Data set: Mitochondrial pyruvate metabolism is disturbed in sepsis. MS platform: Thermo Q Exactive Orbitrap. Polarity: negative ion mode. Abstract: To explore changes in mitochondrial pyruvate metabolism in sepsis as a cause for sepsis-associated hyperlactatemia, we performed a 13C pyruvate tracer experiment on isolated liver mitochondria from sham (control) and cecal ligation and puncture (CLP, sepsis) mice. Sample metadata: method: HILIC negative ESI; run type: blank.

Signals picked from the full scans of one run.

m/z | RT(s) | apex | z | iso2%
477.297 | 1693 | 3.1e5 | - | -
495.307 | 1693 | 3.0e5 | - | -
272.222 | 1694 | 3.3e5 | - | -
318.182 | 1694 | 3.5e6 | 1 | 33
126.092 | 1694 | 6.2e5 | - | -
313.248 | 1694 | 3.2e5 | - | -
253.092 | 1694 | 3.2e5 | - | -
409.306 | 1695 | 8.2e6 | 1 | -
320.198 | 1695 | 4.9e6 | 1 | 33
330.227 | 1695 | 3.4e6 | 1 | -
143.127 | 1695 | 1.5e6 | - | -
359.082 | 1695 | 6.2e5 | - | -
403.236 | 1695 | 5.1e5 | - | -
510.464 | 1695 | 3.3e5 | - | -
102.028 | 1695 | 3.3e5 | - | -
208.170 | 1695 | 3.2e5 | - | -
252.160 | 1695 | 2.2e6 | - | -
386.253 | 1695 | 6.4e5 | - | -
405.259 | 1695 | 5.2e5 | - | -
422.301 | 1695 | 5.1e5 | - | -
310.237 | 1696 | 2.2e6 | 1 | -
316.211 | 1696 | 5.7e5 | - | -
428.284 | 1696 | 5.3e5 | - | -
328.222 | 1696 | 4.2e5 | - | -
86.061 | 1696 | 3.4e5 | - | -
277.143 | 1697 | 3.9e5 | - | -
264.160 | 1697 | 3.2e5 | - | -
477.297 | 1697 | 3.1e5 | - | -
511.375 | 1697 | 9.4e5 | - | -
253.163 | 1697 | 3.8e5 | - | -
255.196 | 1697 | 3.4e5 | - | -
282.170 | 1697 | 3.4e5 | - | -
114.020 | 1697 | 3.3e5 | - | -
207.051 | 1697 | 3.2e5 | - | -
279.207 | 1698 | 2.0e6 | - | -
419.104 | 1698 | 9.3e5 | - | -
296.222 | 1698 | 9.0e5 | - | -
323.195 | 1699 | 5.1e5 | - | -
318.206 | 1699 | 4.3e5 | - | -
265.199 | 1699 | 4.1e5 | - | -
427.281 | 1700 | 2.1e6 | - | -
313.077 | 1700 | 1.8e6 | - | -
463.317 | 1700 | 1.3e6 | 1 | -
361.269 | 1700 | 5.9e5 | - | -
183.139 | 1701 | 1.1e6 | - | -
257.212 | 1701 | 5.3e5 | - | -
314.077 | 1701 | 4.3e5 | - | -
280.210 | 1701 | 3.8e5 | - | -
264.196 | 1701 | 2.5e6 | - | -
469.328 | 1701 | 8.9e5 | - | -
287.233 | 1702 | 3.1e5 | - | -
371.253 | 1702 | 3.5e6 | - | -
102.028 | 1703 | 3.1e5 | - | -
227.212 | 1703 | 3.1e5 | - | -
372.257 | 1704 | 6.6e5 | - | -
484.411 | 1704 | 5.8e5 | - | -
251.152 | 1705 | 6.2e5 | - | -
407.290 | 1705 | 1.4e6 | - | -
254.212 | 1706 | 3.8e5 | - | -
374.264 | 1706 | 3.4e5 | - | -
358.258 | 1707 | 3.4e6 | 1 | -
169.017 | 1707 | 2.1e6 | - | -
128.108 | 1707 | 1.9e6 | - | -
292.191 | 1707 | 5.5e5 | - | -
222.149 | 1708 | 1.1e6 | - | -
408.293 | 1708 | 3.8e5 | - | -
425.301 | 1708 | 2.8e6 | 1 | -
351.263 | 1709 | 1.1e7 | 1 | -
371.326 | 1709 | 4.3e6 | 1 | -
314.232 | 1709 | 8.1e5 | - | -
479.385 | 1709 | 3.5e5 | - | -
355.295 | 1709 | 6.7e5 | - | -
387.240 | 1709 | 6.6e5 | - | -
185.154 | 1710 | 3.4e6 | 1 | -
392.363 | 1710 | 6.4e5 | - | -
209.067 | 1710 | 3.3e5 | - | -
441.369 | 1710 | 3.2e5 | - | -
452.385 | 1710 | 4.1e5 | - | -
123.082 | 1710 | 3.0e5 | - | -
401.256 | 1711 | 4.3e5 | - | -
326.242 | 1712 | 4.4e5 | - | -
381.238 | 1712 | 3.4e5 | - | -
313.220 | 1712 | 3.2e5 | - | -
393.274 | 1712 | 1.7e6 | - | -
533.432 | 1712 | 4.0e5 | - | -
352.211 | 1713 | 4.6e5 | - | -
328.239 | 1713 | 1.1e6 | - | -
467.312 | 1713 | 4.8e5 | - | -
423.285 | 1714 | 1.1e6 | - | -
451.317 | 1714 | 7.1e5 | - | -
394.278 | 1714 | 4.8e5 | - | -
435.322 | 1714 | 4.7e5 | - | -
426.321 | 1714 | 3.6e5 | - | -
441.405 | 1714 | 3.5e5 | - | -
368.152 | 1714 | 5.2e5 | - | -
465.297 | 1714 | 4.4e5 | - | -
302.232 | 1715 | 1.2e6 | - | -
399.241 | 1715 | 5.2e5 | - | -
363.263 | 1716 | 1.2e6 | - | -
272.222 | 1716 | 4.5e5 | - | -
233.154 | 1716 | 3.2e6 | - | -
322.237 | 1716 | 1.0e6 | - | -
304.185 | 1716 | 5.2e5 | - | -
362.195 | 1716 | 4.7e5 | - | -
378.263 | 1716 | 3.0e5 | - | -
346.200 | 1717 | 2.7e6 | 1 | -
302.188 | 1717 | 1.7e6 | - | -
453.288 | 1717 | 5.3e5 | - | -
72.993 | 1717 | 4.6e5 | - | -
311.221 | 1717 | 1.2e6 | - | -
411.285 | 1718 | 2.1e6 | 1 | -
478.336 | 1718 | 4.9e5 | - | -
350.232 | 1718 | 1.9e6 | - | -
417.311 | 1718 | 4.5e5 | - | -
303.191 | 1718 | 4.1e5 | - | -
309.253 | 1719 | 8.4e5 | - | -
495.307 | 1719 | 3.5e5 | - | -
279.195 | 1720 | 8.7e5 | - | -
373.269 | 1720 | 3.0e5 | - | -
477.333 | 1720 | 1.9e6 | - | -
354.263 | 1720 | 1.7e6 | 1 | -
298.237 | 1720 | 4.1e5 | - | -
347.149 | 1721 | 9.1e5 | - | -
96.960 | 1721 | 7.6e5 | - | -
234.157 | 1721 | 5.3e5 | - | -
96.960 | 1721 | 4.9e5 | - | -
505.328 | 1721 | 3.3e5 | - | -
269.211 | 1722 | 1.8e6 | 1 | -
266.147 | 1722 | 1.1e6 | - | -
295.238 | 1722 | 7.3e5 | - | -
429.332 | 1722 | 4.5e5 | - | -
493.364 | 1722 | 4.2e5 | - | -
356.262 | 1722 | 3.2e5 | - | -
328.190 | 1722 | 3.2e5 | - | -
265.154 | 1722 | 8.2e5 | - | -
349.284 | 1722 | 6.7e5 | - | -
430.299 | 1722 | 3.3e5 | - | -
313.248 | 1722 | 3.2e5 | - | -
423.321 | 1723 | 8.9e5 | - | -
265.153 | 1723 | 6.4e5 | - | -
212.080 | 1724 | 3.3e5 | - | -
415.316 | 1724 | 1.3e6 | - | -
429.296 | 1724 | 1.2e6 | - | -
398.290 | 1724 | 1.2e6 | - | -
401.301 | 1724 | 5.7e5 | - | -
461.301 | 1724 | 3.5e5 | - | -
405.251 | 1724 | 3.4e5 | - | -
207.051 | 1724 | 3.1e5 | - | -
299.233 | 1725 | 2.7e6 | 1 | -
436.317 | 1725 | 1.6e6 | - | -
384.274 | 1725 | 9.8e5 | - | -
408.274 | 1725 | 5.1e5 | - | -
368.327 | 1725 | 4.9e5 | - | -
335.209 | 1725 | 4.9e5 | - | -
351.235 | 1725 | 4.5e5 | - | -
536.407 | 1725 | 3.9e5 | - | -
333.253 | 1725 | 3.0e5 | - | -
391.272 | 1725 | 3.0e5 | - | -
389.256 | 1725 | 4.1e5 | - | -
170.155 | 1725 | 3.1e5 | - | -
379.259 | 1727 | 7.9e5 | - | -
384.285 | 1727 | 5.9e5 | - | -
419.254 | 1727 | 5.6e5 | - | -
213.074 | 1727 | 3.8e5 | - | -
457.327 | 1728 | 5.0e5 | - | -
358.277 | 1728 | 3.2e5 | - | -
197.154 | 1729 | 2.5e6 | 1 | -
262.180 | 1729 | 1.2e6 | 1 | -
338.268 | 1729 | 6.6e5 | - | -
254.248 | 1729 | 6.2e5 | - | -
437.321 | 1729 | 4.5e5 | - | -
339.263 | 1729 | 4.2e5 | - | -
247.170 | 1729 | 5.0e5 | - | -
480.344 | 1729 | 4.8e5 | - | -
352.247 | 1730 | 2.7e6 | 1 | -
323.269 | 1730 | 3.1e5 | - | -
444.307 | 1730 | 1.0e6 | - | -
399.285 | 1731 | 2.8e6 | 1 | -
578.491 | 1731 | 7.8e5 | - | -
397.278 | 1731 | 3.7e5 | - | -
427.353 | 1731 | 3.1e5 | - | -
370.258 | 1732 | 1.3e6 | - | -
250.181 | 1732 | 3.8e5 | - | -
181.123 | 1732 | 3.2e5 | - | -
393.294 | 1732 | 3.0e5 | - | -
277.180 | 1733 | 3.2e5 | - | -
429.324 | 1733 | 1.4e6 | - | -
433.270 | 1733 | 4.1e5 | - | -
100.077 | 1733 | 3.6e5 | - | -
200.093 | 1733 | 3.1e5 | - | -
136.077 | 1733 | 3.0e5 | - | -
453.369 | 1734 | 8.4e6 | - | -
361.211 | 1734 | 5.3e5 | - | -
455.375 | 1734 | 3.7e5 | - | -
393.347 | 1735 | 7.2e6 | 1 | -
454.372 | 1736 | 2.3e6 | - | -
431.321 | 1736 | 4.3e5 | - | -
400.306 | 1736 | 5.3e5 | - | -
310.237 | 1736 | 3.5e5 | - | -
241.155 | 1736 | 3.4e5 | - | -
381.238 | 1737 | 3.7e5 | - | -
364.247 | 1737 | 3.6e5 | - | -
352.211 | 1737 | 3.5e5 | - | -
470.396 | 1737 | 3.9e5 | - | -
206.155 | 1738 | 4.9e5 | - | -
253.092 | 1738 | 3.2e5 | - | -
392.243 | 1739 | 9.6e5 | - | -
271.227 | 1739 | 3.1e6 | 1 | -
332.221 | 1739 | 7.9e5 | - | -
343.295 | 1739 | 4.9e5 | - | -
466.365 | 1740 | 5.2e5 | - | -
497.323 | 1740 | 4.4e5 | - | -
311.269 | 1741 | 9.6e5 | - | -
459.286 | 1741 | 3.1e5 | - | -
295.226 | 1742 | 1.2e6 | - | -
186.150 | 1743 | 3.4e5 | - | -
437.338 | 1743 | 1.4e6 | - | -
477.297 | 1743 | 4.6e5 | - | -
417.275 | 1743 | 4.4e5 | - | -
212.080 | 1743 | 3.5e5 | - | -
293.211 | 1744 | 3.6e5 | - | -
347.232 | 1744 | 5.6e5 | - | -
531.344 | 1745 | 3.7e5 | - | -
312.180 | 1745 | 3.0e5 | - | -
465.333 | 1745 | 1.8e6 | 1 | -
441.296 | 1745 | 1.6e6 | 1 | -
359.253 | 1745 | 9.7e5 | - | -
493.328 | 1745 | 5.8e5 | - | -
438.341 | 1745 | 3.9e5 | - | -
199.170 | 1746 | 8.2e6 | 1 | -
433.306 | 1746 | 2.0e6 | 1 | -
346.258 | 1746 | 9.7e5 | - | -
391.176 | 1746 | 4.1e5 | - | -
417.251 | 1746 | 3.4e5 | - | -
212.080 | 1746 | 3.3e5 | - | -
221.154 | 1747 | 1.8e6 | 1 | -
265.228 | 1747 | 3.1e5 | - | -
336.253 | 1747 | 1.3e6 | 1 | -
412.288 | 1747 | 3.2e5 | - | -
258.206 | 1748 | 6.0e5 | - | -
340.247 | 1749 | 1.1e6 | - | -
403.253 | 1749 | 4.4e5 | - | -
478.336 | 1749 | 3.2e5 | - | -
234.113 | 1749 | 9.0e5 | - | -
453.296 | 1749 | 5.9e5 | - | -
309.164 | 1749 | 4.8e5 | - | -
434.302 | 1749 | 3.8e5 | - | -
458.322 | 1749 | 3.7e5 | - | -
425.301 | 1750 | 9.0e6 | 1 | -
401.256 | 1751 | 1.6e6 | 1 | -
279.162 | 1751 | 6.6e5 | - | -
475.317 | 1751 | 6.0e5 | - | -
367.295 | 1751 | 5.7e5 | - | -
212.080 | 1751 | 3.4e5 | - | -
149.045 | 1751 | 3.4e5 | - | -
313.237 | 1752 | 7.1e5 | - | -
421.342 | 1752 | 3.8e5 | - | -
309.182 | 1752 | 3.4e5 | - | -
268.227 | 1752 | 1.7e6 | - | -
373.269 | 1752 | 4.3e5 | - | -
328.248 | 1753 | 5.7e6 | 1 | -
284.222 | 1753 | 5.0e6 | 1 | -
278.223 | 1753 | 7.9e5 | - | -
212.080 | 1753 | 3.2e5 | - | -
330.227 | 1754 | 1.6e6 | - | -
393.294 | 1754 | 3.7e5 | - | -
360.237 | 1754 | 3.4e5 | - | -
488.349 | 1754 | 6.7e5 | - | -
371.290 | 1755 | 8.0e6 | 1 | -
252.160 | 1755 | 2.0e6 | 1 | -
180.176 | 1755 | 3.9e5 | - | -
433.343 | 1755 | 3.8e5 | - | -
331.230 | 1755 | 3.1e5 | - | -
117.925 | 1755 | 3.0e5 | - | -
427.280 | 1756 | 3.3e6 | - | -
385.305 | 1756 | 1.3e6 | - | -
403.236 | 1756 | 6.0e5 | - | -
423.285 | 1756 | 1.1e6 | - | -
447.322 | 1756 | 9.6e5 | 1 | -
494.396 | 1756 | 4.5e5 | - | -
407.267 | 1756 | 4.0e5 | - | -
334.237 | 1757 | 1.9e6 | - | -
325.284 | 1757 | 5.1e5 | - | -
123.045 | 1758 | 3.5e5 | - | -
281.186 | 1758 | 3.4e5 | - | -
313.248 | 1758 | 3.2e5 | - | -
428.284 | 1759 | 7.5e5 | - | -
309.253 | 1759 | 4.4e5 | - | -
393.293 | 1759 | 3.9e5 | - | -
435.203 | 1759 | 3.3e5 | - | -
365.279 | 1759 | 2.1e6 | - | -
183.139 | 1760 | 4.3e5 | - | -
212.080 | 1760 | 3.4e5 | - | -
412.269 | 1760 | 1.3e6 | 1 | -
333.253 | 1760 | 3.2e5 | - | -
366.283 | 1761 | 5.7e5 | - | -
335.240 | 1762 | 3.9e5 | - | -
393.311 | 1762 | 3.8e5 | - | -
494.359 | 1763 | 3.9e5 | - | -
470.359 | 1763 | 3.3e5 | - | -
424.288 | 1763 | 3.1e5 | - | -
270.207 | 1764 | 1.3e6 | - | -
393.292 | 1764 | 3.9e5 | - | -
390.264 | 1764 | 3.4e5 | - | -
386.290 | 1764 | 4.3e6 | 1 | -
441.332 | 1764 | 7.5e5 | - | -
469.328 | 1764 | 6.3e5 | - | -
405.251 | 1764 | 5.5e5 | - | -
355.205 | 1764 | 4.6e5 | - | -
347.268 | 1764 | 4.3e5 | - | -
102.056 | 1764 | 3.5e5 | - | -
362.245 | 1764 | 3.2e5 | - | -
369.274 | 1765 | 4.1e6 | 1 | -
393.292 | 1765 | 4.0e5 | - | -
236.129 | 1765 | 3.5e5 | - | -
213.074 | 1766 | 4.0e5 | - | -
389.256 | 1766 | 3.1e5 | - | -
436.390 | 1766 | 3.8e5 | - | -
399.231 | 1767 | 5.5e5 | - | -
200.173 | 1767 | 3.9e5 | - | -
348.252 | 1767 | 4.0e5 | - | -
332.243 | 1767 | 3.1e5 | - | -
297.242 | 1768 | 1.5e6 | 1 | -
161.046 | 1768 | 1.0e7 | - | -
281.105 | 1768 | 4.1e5 | - | -
250.144 | 1769 | 5.7e6 | 1 | -
333.230 | 1769 | 3.3e5 | - | -
211.170 | 1769 | 3.0e5 | - | -
357.274 | 1770 | 3.9e6 | - | -
156.139 | 1770 | 3.8e5 | - | -
297.253 | 1770 | 3.7e5 | - | -
503.286 | 1770 | 3.3e5 | - | -
410.290 | 1770 | 3.3e5 | - | -
384.285 | 1770 | 3.3e5 | - | -
414.332 | 1770 | 6.0e5 | - | -
491.348 | 1770 | 5.7e5 | - | -
536.407 | 1771 | 6.7e5 | - | -
354.311 | 1771 | 4.1e5 | - | -
257.211 | 1771 | 3.8e5 | - | -
507.344 | 1771 | 3.2e5 | - | -
212.080 | 1771 | 3.6e5 | - | -
210.150 | 1772 | 8.3e6 | 1 | -
341.126 | 1772 | 1.8e6 | - | -
337.284 | 1772 | 1.8e6 | 1 | -
358.277 | 1772 | 8.6e5 | - | -
401.337 | 1772 | 7.3e5 | - | -
421.225 | 1772 | 3.6e5 | - | -
485.278 | 1773 | 9.4e6 | 1 | 3
449.301 | 1773 | 2.2e6 | 1 | -
393.292 | 1773 | 4.6e5 | - | -
398.309 | 1773 | 3.7e5 | - | -
213.186 | 1774 | 2.9e6 | 1 | -
451.353 | 1774 | 6.3e5 | - | -
377.316 | 1774 | 4.3e5 | - | -
213.074 | 1774 | 4.1e5 | - | -
295.201 | 1774 | 2.3e6 | - | -
320.305 | 1774 | 1.2e6 | 1 | -
380.327 | 1775 | 5.0e5 | - | -
487.274 | 1775 | 4.2e5 | - | -
435.322 | 1775 | 3.3e5 | - | -
530.308 | 1775 | 1.1e6 | - | -
296.205 | 1776 | 3.8e5 | - | -
98.061 | 1776 | 3.2e5 | - | -
479.385 | 1777 | 6.6e5 | - | -
529.305 | 1777 | 4.1e6 | - | -
359.253 | 1777 | 6.5e5 | - | -
212.080 | 1777 | 3.5e5 | - | -
430.328 | 1778 | 1.1e6 | - | -
421.379 | 1778 | 6.2e5 | - | -
96.960 | 1778 | 3.4e5 | - | -
573.332 | 1778 | 2.4e6 | 1 | -
421.306 | 1778 | 1.0e6 | - | -
366.263 | 1778 | 7.1e5 | - | -
466.365 | 1778 | 4.7e5 | - | -
324.253 | 1779 | 1.0e6 | 1 | -
352.247 | 1779 | 1.7e6 | 1 | -
489.333 | 1779 | 3.8e5 | - | -
272.222 | 1780 | 2.8e6 | - | -
340.247 | 1781 | 1.6e6 | 1 | -
617.358 | 1781 | 1.3e6 | 1 | -
362.253 | 1781 | 2.4e6 | 1 | -
325.248 | 1782 | 3.1e5 | - | -
205.159 | 1782 | 5.4e6 | - | -
168.176 | 1782 | 7.3e5 | - | -
327.190 | 1782 | 3.3e5 | - | -
165.041 | 1783 | 2.6e6 | - | -
269.186 | 1783 | 6.1e5 | - | -
439.317 | 1783 | 1.1e6 | - | -
661.383 | 1784 | 7.6e5 | - | -
269.222 | 1784 | 3.3e5 | - | -
379.295 | 1785 | 9.6e5 | - | -
206.163 | 1785 | 8.4e5 | - | -
262.180 | 1785 | 7.1e5 | - | -
360.227 | 1785 | 6.8e5 | - | -
213.074 | 1785 | 4.4e5 | - | -
490.364 | 1785 | 3.3e5 | - | -
408.274 | 1785 | 3.0e5 | - | -
705.409 | 1785 | 4.6e5 | - | -
273.226 | 1785 | 4.5e5 | - | -
415.353 | 1785 | 4.2e5 | - | -
